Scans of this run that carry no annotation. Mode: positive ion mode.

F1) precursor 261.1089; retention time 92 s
107.0198 999
136.0500 881
154.0499 433
155.0577 248
98.0293 178
119.0213 162
113.0422 152
91.0221 141
170.0466 138
120.0531 135
70.0300 128
130.9752 113
261.1090 100
147.0196 83
108.0225 74
188.0861 69
148.9882 61
153.0407 60
233.1104 54
137.0511 50
197.1080 34
110.0424 32

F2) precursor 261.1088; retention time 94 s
107.0197 999
136.0500 779
154.0505 449
155.0575 267
113.0427 186
98.0297 167
120.0535 163
119.0211 140
70.0299 126
261.1079 121
91.0229 120
170.0467 110
148.9883 103
130.9757 95
153.0415 72
137.0519 66
108.0222 64
233.1128 60
188.0874 53
147.0195 52
167.0002 31
197.1119 30

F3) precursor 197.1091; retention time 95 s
154.0495 999
124.0852 552
197.1093 472
70.0298 402
169.1114 344
98.0293 181
153.0417 172
141.1141 171
100.0460 107
180.0826 92
111.9972 81
155.0565 76
126.0514 69
72.0462 68
107.0182 52
152.0824 43
127.0586 36
170.1121 34
174.9609 28
135.0669 26
125.0870 25
130.9738 24

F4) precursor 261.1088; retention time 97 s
107.0197 999
136.0503 899
154.0501 489
155.0573 295
170.0462 195
120.0534 179
119.0212 179
91.0231 148
113.0424 146
261.1093 130
98.0294 122
130.9756 112
70.0305 102
188.0865 94
147.0198 77
148.9884 73
153.0422 65
86.0280 63
233.1116 62
167.0004 59
197.1087 58
108.0229 55

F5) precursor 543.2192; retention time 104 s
283.0923 999
284.0966 237
335.0833 217
155.0578 111
317.0666 94
176.9857 72
363.0758 68
148.9860 62
159.0655 60
261.1036 49
541.2538 49
204.1162 44
299.0581 44

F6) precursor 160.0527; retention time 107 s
130.0389 999
92.9886 462
115.0265 288
111.9996 257
160.0514 239
132.0549 167
83.9827 153
130.9751 146
82.9484 115
143.0463 105
117.0293 104
103.0265 89
131.0418 80
140.0258 59
142.0390 59
98.9461 52
158.0384 50
118.0319 48
133.0258 47
122.9987 45

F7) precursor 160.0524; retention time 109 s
130.0389 999
92.9885 563
160.0537 244
143.0471 213
83.9819 168
130.9753 157
111.9990 146
132.0538 142
117.0289 117
100.9611 109
112.9624 102
115.0267 102
82.9465 98
131.0424 90
98.9910 78
105.0418 77
148.9886 77
116.0289 67
102.9924 65
71.9169 57
121.0085 53
89.0084 49

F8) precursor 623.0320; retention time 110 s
540.0037 999
623.0309 875
477.9847 370
558.0156 283
475.9893 214
393.9634 207
455.9828 171
413.9703 134
415.9661 127
331.9447 114
351.9500 93
541.0062 88
289.9311 58
457.9784 57
353.9470 45
125.9639 38
395.9605 37
269.9232 36

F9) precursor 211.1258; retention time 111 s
211.1256 999
154.0500 970
70.0304 858
138.1010 735
183.1271 639
98.0289 493
114.0627 415
122.9957 312
155.1319 180
130.9746 177
92.9899 143
127.0605 138
134.9968 131
111.9995 121
153.0413 107
166.0986 101
104.9832 93
112.9616 92
137.0450 90
132.9817 83
209.1099 81
74.9756 81

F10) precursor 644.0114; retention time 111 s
644.0096 999
286.1236 147
335.0765 51
317.0879 51
189.0660 43

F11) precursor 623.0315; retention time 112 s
540.0040 999
623.0310 946
477.9846 391
558.0153 338
393.9633 235
475.9891 219
455.9819 198
415.9655 143
413.9699 139
331.9423 113
541.0073 91
351.9499 91
289.9296 69
457.9774 61
395.9608 56
269.9231 52
291.9269 49
287.9342 45
290.9149 44
352.9358 43

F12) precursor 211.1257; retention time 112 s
154.0500 999
211.1261 703
138.1020 670
70.0297 567
98.0287 515
114.0626 499
183.1288 381
86.0641 298
155.1308 211
134.9979 204
122.9956 193
153.0412 170
92.9887 169
110.0307 121
112.9614 105
104.9820 99
111.9991 92
166.0995 92
194.0980 91
125.0435 88
155.0517 83
116.9859 83

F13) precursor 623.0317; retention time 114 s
623.0313 999
540.0034 974
477.9839 374
558.0145 323
475.9890 235
393.9635 195
455.9842 189
413.9699 150
415.9660 126
331.9436 111
541.0076 97
351.9503 81
289.9322 65
457.9782 61
290.9150 51
373.9541 50
125.9644 41

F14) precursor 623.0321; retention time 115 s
540.0040 999
623.0321 878
477.9858 344
558.0146 301
393.9630 191
455.9834 189
475.9898 181
415.9662 149
413.9701 127
331.9435 112
541.0074 108
351.9507 87
289.9312 74
457.9765 61
353.9469 45
478.9876 44
333.9388 42
395.9594 41
329.9486 37
291.9244 37
373.9568 36

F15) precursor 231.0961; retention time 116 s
158.0729 999
143.0477 445
134.9974 343
168.0561 246
124.9918 227
122.9958 195
116.9835 166
181.0771 164
136.9951 162
130.0384 122
146.0353 108
154.0422 101
161.0145 98
104.9815 94
132.9859 93
209.0426 90
106.9780 84
157.0635 84
173.0174 80
159.0743 78
155.0066 76
117.0427 68

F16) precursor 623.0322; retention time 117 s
540.0044 999
623.0316 898
477.9845 390
558.0156 308
475.9888 207
393.9638 193
455.9819 166
413.9725 146
415.9664 123
331.9435 114
541.0060 93
351.9519 84
289.9324 59
457.9790 57
353.9475 54
291.9250 51
373.9565 50
269.9228 49
395.9604 43

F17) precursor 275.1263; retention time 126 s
146.0349 999
118.0364 377
188.0506 345
144.0551 300
132.0548 272
158.0607 244
147.0398 157
130.0406 122
117.0437 105
134.9676 100
143.0480 93
152.9805 89
130.9750 70
156.0540 63
145.0574 62
120.0542 58
191.0670 56
142.0398 53

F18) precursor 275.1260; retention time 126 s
146.0352 999
188.0516 312
144.0549 253
158.0598 219
132.0542 177
143.0494 151
118.0382 148
84.0462 131
170.0380 122
148.9874 121
120.0515 107
142.0448 77
117.0295 65
134.9684 63
152.9815 60
211.1024 58
110.0397 58
147.0410 57
182.9308 57
119.0444 56
156.0571 56
157.0545 56

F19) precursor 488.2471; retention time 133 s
244.1140 999
341.1719 675
217.1164 594
120.0530 578
70.0305 559
129.0763 521
147.0524 501
245.1149 495
155.0586 263
86.0637 238
171.0542 236
143.0578 207
342.1771 195
226.1015 189
227.0863 173
218.1174 168
110.0408 161
130.0228 143
199.0895 140
115.0598 136
143.0926 115
189.0674 114

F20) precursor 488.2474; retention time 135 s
244.1131 999
341.1729 659
120.0528 415
129.0756 414
217.1145 362
245.1131 330
147.0531 313
155.0579 209
70.0304 207
171.0538 203
115.0582 174
342.1738 155
86.0640 147
127.0594 126
488.2439 123
110.0426 116
143.0915 112
187.0508 99
130.0242 95
246.1152 92
84.0481 90
226.1004 88

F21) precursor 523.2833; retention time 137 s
495.2896 999
523.2838 826
420.2538 729
153.0788 562
238.1022 557
129.0765 538
210.1061 532
183.1286 384
155.0572 375
127.0596 344
70.0303 331
286.1633 290
448.2477 278
171.0566 268
421.2578 257
84.0480 253
86.0631 213
96.0499 201
220.0900 190
392.2585 178
496.2939 176
143.0558 161

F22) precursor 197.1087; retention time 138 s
154.0491 999
70.0298 619
124.0844 576
197.1081 407
98.0297 342
169.1116 336
153.0428 150
100.0446 139
141.1127 135
72.0457 122
155.0535 107
112.0001 74
125.0439 63
149.0838 56
147.0686 54
130.9773 51
152.0839 50
136.9954 47
113.0413 46
195.0961 44
108.0494 43

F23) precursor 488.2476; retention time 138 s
244.1131 999
341.1713 566
217.1155 519
129.0768 484
120.0535 474
70.0300 390
245.1139 368
171.0563 275
155.0577 256
127.0599 241
147.0516 202
342.1738 201
115.0581 178
86.0642 156
86.0273 147
143.0928 141
130.0232 140
110.0425 117
183.1288 117
143.0561 112
488.2466 104
169.0740 91

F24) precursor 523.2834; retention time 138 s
238.1028 999
495.2893 848
523.2826 658
129.0753 648
420.2535 613
153.0793 564
210.1044 495
96.0497 481
155.0583 398
86.0277 372
127.0595 336
448.2468 312
171.0546 306
496.2898 286
70.0303 271
183.1265 232
86.0636 213
110.0421 213
189.0688 208
286.1623 204
239.1063 201
226.1001 200

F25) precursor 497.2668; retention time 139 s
230.0973 999
155.0584 788
127.0603 440
129.0762 274
70.0300 196
115.0584 168
189.0671 140
213.0707 131
244.1120 127
171.0542 120
141.0765 115
84.0113 110
143.0569 103
169.1134 102
86.0267 95
110.0421 92
136.0516 92
156.0578 92
212.1196 91
187.0519 88
231.1000 84
102.0254 80

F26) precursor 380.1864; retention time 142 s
272.1208 999
130.0237 707
315.1659 536
129.0759 485
375.1722 458
147.0518 376
255.0943 295
84.0119 266
70.0300 258
110.0432 253
84.0480 248
227.0980 196
183.1285 180
213.0675 164
112.0576 156
127.0599 156
155.0600 152
86.0648 151
120.0543 142
156.0542 137
273.1243 135
167.0646 130

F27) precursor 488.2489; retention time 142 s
147.0522 999
183.1288 976
244.1130 969
120.0532 789
341.1716 750
342.1740 687
70.0305 664
217.1152 526
129.0760 479
104.0234 458
211.1264 454
357.2040 442
130.0236 438
245.1132 425
260.1451 362
201.0858 327
488.2488 323
86.0641 323
229.0847 321
171.0534 316
155.0581 285
115.0579 266

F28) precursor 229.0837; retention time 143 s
181.0759 999
125.0437 441
158.0731 121
153.0777 100
182.0785 93
70.0294 70
134.9967 67
143.0457 53
124.9924 38
136.9917 37
168.0605 37
122.9964 35
146.0348 31
103.0253 25
114.0267 24
209.0395 24
106.9785 24
97.0449 23
183.0678 22
110.0425 22
126.0494 21
157.0641 21

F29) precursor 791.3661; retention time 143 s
791.3671 999
676.2972 446
171.0425 445
632.3118 438
129.0757 363
299.1597 304
600.2993 265
633.3060 243
501.2627 235
189.0661 224
614.2960 222
658.2859 213
596.2830 212
338.1747 205
155.0588 199
400.2149 191
382.2000 186
545.2500 182
286.1281 168
556.3074 164
527.2432 161
212.1203 157

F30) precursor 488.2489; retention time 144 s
183.1282 999
147.0516 916
244.1130 610
342.1743 505
70.0304 498
357.2036 442
104.0228 388
341.1725 378
260.1457 353
211.1264 343
201.0864 342
130.0234 313
120.0532 305
129.0759 284
229.0834 283
217.1154 259
245.1142 254
488.2494 249
86.0643 212
127.0600 185
155.0585 172
84.0480 159

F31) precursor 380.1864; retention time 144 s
272.1214 999
130.0235 757
315.1668 681
375.1725 477
147.0519 427
70.0300 231
255.0949 185
84.0120 176
273.1233 166
183.1277 154
129.0757 145
110.0425 135
316.1695 122
227.0970 119
183.1015 108
112.0588 98
376.1717 90
115.0582 86
200.1293 85
86.0642 84
213.0698 80
175.0980 75

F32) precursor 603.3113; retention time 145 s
244.1133 999
603.3126 231
197.1088 203
147.0524 164
245.1163 138
169.1116 119
407.1852 92
136.0492 90
171.0543 79
70.0302 78
227.0859 70
261.1095 69
129.0756 67
233.1124 65
155.0580 52
504.2424 45
360.1826 44
115.0584 42
408.1925 41
127.0591 41
189.0668 40
198.1115 35

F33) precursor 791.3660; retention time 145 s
791.3637 999
171.0461 734
129.0756 554
632.3047 479
676.2967 475
614.3024 467
155.0581 403
189.0668 328
483.2530 302
633.3077 276
747.3790 271
527.2444 264
501.2594 252
70.0303 242
400.2121 235
658.2884 233
299.1580 231
84.0487 227
343.1525 207
286.1253 193
187.0854 190
244.1137 182

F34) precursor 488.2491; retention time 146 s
183.1282 999
147.0521 983
244.1132 735
342.1744 572
120.0528 472
357.2044 464
104.0229 457
70.0301 446
211.1255 414
341.1723 412
260.1464 391
201.0860 370
229.0830 346
130.0233 345
86.0636 313
129.0754 311
488.2493 283
217.1145 256
155.0576 216
245.1145 198
86.0276 182
127.0597 177

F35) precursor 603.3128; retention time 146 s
244.1131 999
603.3127 202
197.1081 187
245.1165 155
147.0519 144
169.1114 140
136.0499 85
407.1849 83
129.0750 70
70.0299 67
233.1114 66
261.1081 62
171.0539 59
155.0583 59
360.1822 50
227.0861 50
127.0595 44
504.2377 43
189.0667 34
130.0237 32
198.1111 30
86.0278 29

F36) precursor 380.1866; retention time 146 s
272.1214 999
130.0230 659
315.1658 446
375.1725 400
147.0524 345
70.0300 240
129.0753 231
110.0421 221
84.0118 165
213.0692 165
255.0936 142
273.1230 134
183.1290 130
112.0580 120
115.0585 116
316.1678 111
120.0538 106
86.0634 96
84.0488 89
183.1019 87
127.0596 80
376.1746 77

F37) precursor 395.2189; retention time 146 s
129.0756 999
173.1063 833
110.0421 579
239.0975 492
86.0640 422
167.0701 325
84.0481 291
195.0683 228
70.0299 214
143.0936 213
244.1124 177
120.0520 175
223.1378 172
166.0382 166
226.1011 161
155.0582 155
169.0760 145
244.1506 129
148.0365 127
211.0995 124
197.1445 123
128.0804 118

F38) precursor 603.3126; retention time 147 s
244.1134 999
603.3116 203
197.1086 172
147.0521 169
169.1113 144
245.1167 143
136.0500 99
407.1851 89
70.0300 77
233.1123 67
227.0859 55
504.2414 52
261.1096 49
360.1819 44
127.0597 38
130.0234 37
171.0540 36
129.0758 34
155.0577 32
408.1879 27
198.1106 26
226.1013 24

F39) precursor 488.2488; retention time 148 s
244.1139 999
147.0519 585
341.1735 557
120.0532 553
70.0303 496
129.0755 495
217.1161 478
183.1282 404
245.1137 369
342.1749 315
171.0553 267
86.0271 250
127.0596 237
84.0476 220
130.0242 219
104.0231 206
86.0640 205
115.0577 204
110.0425 203
155.0565 201
201.0865 185
488.2482 171

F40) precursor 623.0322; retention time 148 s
540.0035 999
623.0320 937
477.9853 392
558.0151 327
475.9906 210
455.9814 199
393.9628 198
413.9708 149
415.9654 136
331.9446 122
541.0073 112
351.9505 92
457.9789 71
129.0759 69
171.0547 68
289.9308 64
155.0574 61
189.0661 55
353.9457 47
127.0593 43

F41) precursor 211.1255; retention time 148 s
120.0530 999
103.0246 391
154.0492 379
211.1246 357
138.1022 327
98.0292 265
185.0502 252
70.0302 212
183.1282 143
121.0566 105
114.0623 97
167.0386 89
155.1315 74
86.0651 71
148.9875 54
153.0406 53
107.0194 47
72.0091 46
166.0994 42
140.0247 38
93.0383 36
125.0428 36

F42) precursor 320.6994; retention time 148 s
159.0894 999
155.0579 724
175.0969 603
127.0599 557
86.0636 375
185.1446 350
110.0427 307
169.1115 301
72.0462 274
70.0298 234
158.0703 163
129.0761 154
257.1454 146
215.0959 129
254.1365 126
226.1392 124
84.0486 104
263.1249 104
166.0394 101
120.0533 92
197.1081 85
274.1718 85

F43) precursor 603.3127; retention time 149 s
244.1133 999
197.1086 211
603.3121 210
147.0519 170
245.1164 165
169.1114 154
136.0505 116
407.1852 97
70.0300 91
233.1116 76
171.0540 68
261.1091 65
129.0756 64
227.0852 60
360.1826 53
127.0599 49
504.2410 48
155.0578 40
189.0676 38
143.0565 37
130.0237 37
198.1110 34

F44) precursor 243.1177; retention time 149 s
84.0116 999
86.0639 769
227.0683 416
122.9989 166
132.0757 164
120.0530 148
154.0491 121
199.0713 116
197.1104 104
184.0595 87
209.0549 86
96.9813 80
97.0086 63
105.0407 62
152.0812 61
166.0441 61
167.0297 57
84.0490 55
139.0326 55
85.0149 53
87.0660 51
70.0297 49

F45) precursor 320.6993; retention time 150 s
155.0582 999
110.0422 899
175.0970 790
127.0595 721
159.0895 612
84.0482 514
86.0641 494
70.0295 488
72.0457 456
185.1439 382
166.0388 363
120.0528 351
169.1107 329
263.1273 298
251.1342 238
129.0749 236
116.0420 209
215.0959 193
158.0683 185
234.1072 171
223.1361 161
176.0991 144

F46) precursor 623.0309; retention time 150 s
540.0037 999
623.0316 925
477.9846 394
558.0152 329
455.9830 196
475.9901 189
393.9634 186
413.9705 123
415.9665 123
541.0079 100
331.9433 94
351.9509 79
171.0543 74
155.0577 71
129.0754 65
289.9298 60
457.9796 59
127.0596 54
70.0303 49
478.9848 42
269.9218 42
395.9613 41

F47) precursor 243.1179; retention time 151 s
84.0118 999
86.0639 726
227.0682 496
132.0748 139
122.9990 120
120.0544 108
97.0081 92
154.0499 87
184.0570 86
139.0322 83
167.0293 83
199.0717 83
70.0295 83
209.0558 81
166.0476 78
105.0414 67
84.0484 64
197.1091 58
110.0420 48
87.0670 44
96.9808 36
185.0529 36

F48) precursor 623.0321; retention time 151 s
540.0035 999
623.0314 962
477.9850 388
558.0143 309
393.9626 222
475.9900 206
455.9823 187
413.9707 133
331.9438 125
415.9668 112
541.0052 88
171.0542 86
351.9501 84
129.0764 68
155.0575 66
457.9778 64
289.9311 59
127.0599 53
329.9477 50
70.0300 47
115.0579 45
287.9365 45

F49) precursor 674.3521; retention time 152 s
244.1137 999
504.2421 189
233.1120 138
245.1168 134
147.0522 110
261.1089 78
505.2448 66
268.1513 47
407.1854 44
227.0859 39
70.0301 37
171.0912 27
143.0935 24

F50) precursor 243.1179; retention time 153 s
84.0118 999
86.0643 598
227.0694 455
120.0536 248
199.0693 131
70.0307 119
132.0751 109
197.1079 107
122.9990 90
105.0399 85
139.0334 83
209.0539 83
97.0100 78
167.0285 68
154.0498 67
84.0474 66
184.0582 66
182.0624 64
96.9792 60
228.0792 57
166.0467 50
103.0243 44

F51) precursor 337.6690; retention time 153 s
244.1135 999
143.0930 710
147.0521 542
233.1120 438
130.0236 270
70.0303 227
227.0858 211
136.0503 210
261.1083 166
72.0462 155
245.1167 122
171.0903 103
234.1148 78
144.0966 64
84.0116 63
129.0749 52
110.0423 51
115.0581 38
148.0545 35
268.1527 32
262.1123 29
197.1090 26

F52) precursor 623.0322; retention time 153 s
540.0040 999
623.0316 957
477.9854 387
558.0156 295
475.9896 233
393.9626 190
455.9828 183
415.9656 151
413.9698 110
331.9439 105
171.0542 89
541.0055 83
351.9503 81
155.0584 74
129.0757 72
457.9778 55
70.0303 55
127.0601 50
333.9395 48
289.9305 46
269.9223 43
189.0676 41

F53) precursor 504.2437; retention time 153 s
244.1133 999
147.0525 533
129.0758 360
171.0547 233
127.0603 232
70.0297 216
245.1152 216
155.0575 188
120.0545 164
84.0483 159
143.0934 154
115.0586 147
130.0237 139
86.0274 137
143.0560 134
86.0646 132
187.0660 129
227.0867 122
233.1124 104
159.0668 97
110.0421 93
136.0492 92

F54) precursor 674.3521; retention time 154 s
244.1136 999
504.2417 173
233.1122 143
245.1166 138
147.0521 115
261.1087 80
505.2449 57
268.1516 49
407.1862 44
227.0855 43
70.0302 35
143.0931 27
171.0912 25
234.1150 23

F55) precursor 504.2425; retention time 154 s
244.1136 999
70.0305 431
129.0762 431
147.0518 415
155.0587 398
171.0549 323
127.0600 280
86.0642 275
110.0428 203
120.0535 203
143.0936 183
143.0570 181
226.1014 180
115.0590 171
86.0270 153
130.0236 146
84.0486 139
245.1144 135
102.0249 126
141.0767 119
189.0664 114
187.0864 111

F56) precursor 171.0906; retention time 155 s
169.0538 999
115.0262 302
168.0466 132
142.0389 113
70.0292 52
134.0358 24
116.0239 22
141.0310 21

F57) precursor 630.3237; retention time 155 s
244.1133 999
217.1006 269
630.3243 234
411.2528 202
147.0519 186
312.1808 182
245.1161 175
197.1087 162
627.3698 161
129.0756 137
318.1557 113
211.1264 111
169.1117 107
391.1907 106
183.1289 100
70.0302 91
171.0548 84
369.1832 83
387.1942 79
240.1187 77
155.0573 77
227.0871 73

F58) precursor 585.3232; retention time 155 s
226.1015 999
486.2518 542
585.3226 472
197.1085 328
339.1925 301
325.1757 293
198.1051 262
169.1112 213
148.0361 180
487.2552 164
371.1844 158
101.0408 147
70.0302 145
214.1371 140
115.0585 140
227.1049 132
438.2657 131
171.0548 130
469.2246 127
307.1649 92
389.1951 86
242.1343 85

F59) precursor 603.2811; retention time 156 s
183.1284 999
357.2032 648
147.0519 570
211.1260 417
171.0546 341
260.1462 287
219.0625 273
247.0590 231
344.1182 200
358.2064 160
130.0235 149
184.1315 144
70.0302 142
155.0578 118
129.0757 110
212.1279 90
127.0596 82
86.0637 77
143.0571 62
86.0272 56
115.0586 55
189.0673 48

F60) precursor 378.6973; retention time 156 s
263.1241 999
129.0757 933
110.0421 777
251.1349 456
166.0382 378
155.0577 316
127.0598 254
70.0305 252
120.0533 246
209.0732 245
84.0480 244
234.1077 223
226.1008 202
244.1142 178
223.1379 175
339.1911 161
235.1046 147
264.1275 146
86.0642 130
252.1500 112
184.0882 110
221.1224 110

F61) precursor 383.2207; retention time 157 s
155.0579 999
127.0598 887
70.0302 204
156.0600 132
215.1202 117
129.0756 103
116.0422 103
86.0643 97
110.0424 84
128.0630 81
120.0530 75
183.1281 66
84.0475 58
240.1528 55
268.1505 54
136.0492 47
213.0714 36
171.0524 35
112.0583 35
84.0129 29
130.0356 29
115.0591 27

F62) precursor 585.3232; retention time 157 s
226.1016 999
486.2517 480
585.3229 373
197.1091 301
339.1930 245
198.1058 241
325.1759 226
169.1115 217
148.0364 192
70.0300 164
101.0407 147
487.2541 144
115.0586 142
371.1841 141
227.1048 138
438.2655 116
214.1372 112
469.2250 111
307.1645 90
389.1943 70
261.1293 70
171.0542 67

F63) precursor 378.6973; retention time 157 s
263.1245 999
110.0423 786
129.0758 775
251.1345 446
166.0392 430
84.0481 301
70.0302 247
226.1011 217
120.0532 181
234.1078 177
235.1043 159
223.1374 156
155.0573 151
244.1136 147
264.1288 140
339.1935 126
209.0747 119
364.1647 107
127.0598 103
336.1561 101
130.0786 99
351.2415 98

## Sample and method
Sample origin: Staphylococcus sp.
Instrument: impact HD
Extract: SPE HLB, 100% MeOH elution
Medium: TSB
Setting: human skin isolate
Material: culture extract of skin isolate
Title: Human Skin Microbiome Isolates
